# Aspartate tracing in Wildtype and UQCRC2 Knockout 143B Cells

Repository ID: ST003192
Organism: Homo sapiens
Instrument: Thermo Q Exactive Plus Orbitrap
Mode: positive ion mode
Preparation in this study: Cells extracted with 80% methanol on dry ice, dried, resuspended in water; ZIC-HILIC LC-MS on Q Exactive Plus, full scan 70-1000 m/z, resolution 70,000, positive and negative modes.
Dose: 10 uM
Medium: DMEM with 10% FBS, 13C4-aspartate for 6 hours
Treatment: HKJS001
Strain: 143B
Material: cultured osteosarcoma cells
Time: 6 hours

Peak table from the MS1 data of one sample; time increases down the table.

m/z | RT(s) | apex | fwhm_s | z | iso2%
179.048 | 750 | 2.6e4 | 13 | - | -
399.250 | 750 | 2.4e4 | 10 | - | -
164.136 | 751 | 4.3e4 | 58 | - | -
127.112 | 751 | 4.0e4 | 73 | - | -
270.148 | 751 | 4.0e4 | 23 | - | -
111.081 | 751 | 3.5e4 | 31 | - | -
365.035 | 751 | 3.1e4 | 13 | - | -
251.185 | 751 | 2.7e4 | 10 | - | -
267.058 | 753 | 9.2e4 | 23 | - | -
192.102 | 753 | 3.9e4 | 36 | - | -
82.066 | 753 | 3.6e4 | 26 | - | -
358.200 | 754 | 2.2e5 | 17 | - | -
169.094 | 754 | 1.4e5 | 17 | - | -
218.186 | 754 | 9.0e4 | 19 | - | -
209.074 | 754 | 7.1e4 | 20 | - | -
304.190 | 754 | 4.7e4 | 220 | - | -
204.123 | 754 | 4.6e4 | 71 | - | -
289.040 | 754 | 4.4e4 | 20 | - | -
215.128 | 754 | 4.0e4 | 102 | - | -
399.144 | 754 | 3.2e4 | 22 | - | -
198.112 | 754 | 3.1e4 | 15 | - | -
103.087 | 754 | 3.1e4 | 13 | - | -
315.187 | 754 | 3.0e4 | 9 | - | -
210.108 | 756 | 1.7e5 | 20 | - | -
191.102 | 756 | 1.5e5 | 20 | - | -
191.076 | 756 | 9.2e4 | 22 | - | -
355.154 | 756 | 4.5e4 | 22 | - | -
227.154 | 756 | 3.6e4 | 10 | - | -
178.086 | 756 | 3.4e4 | 22 | - | -
537.165 | 756 | 2.9e4 | 17 | - | -
101.108 | 757 | 5.0e4 | 154 | - | -
158.165 | 757 | 3.9e4 | 133 | - | -
181.059 | 757 | 3.8e4 | 71 | - | -
162.091 | 757 | 3.7e4 | 19 | - | -
241.216 | 757 | 3.6e4 | 44 | - | -
271.143 | 758 | 1.8e5 | 47 | - | -
151.112 | 758 | 4.3e4 | 173 | - | -
759.220 | 758 | 3.7e4 | 13 | - | -
135.117 | 758 | 3.5e4 | 28 | - | -
164.115 | 758 | 3.4e4 | 16 | - | -
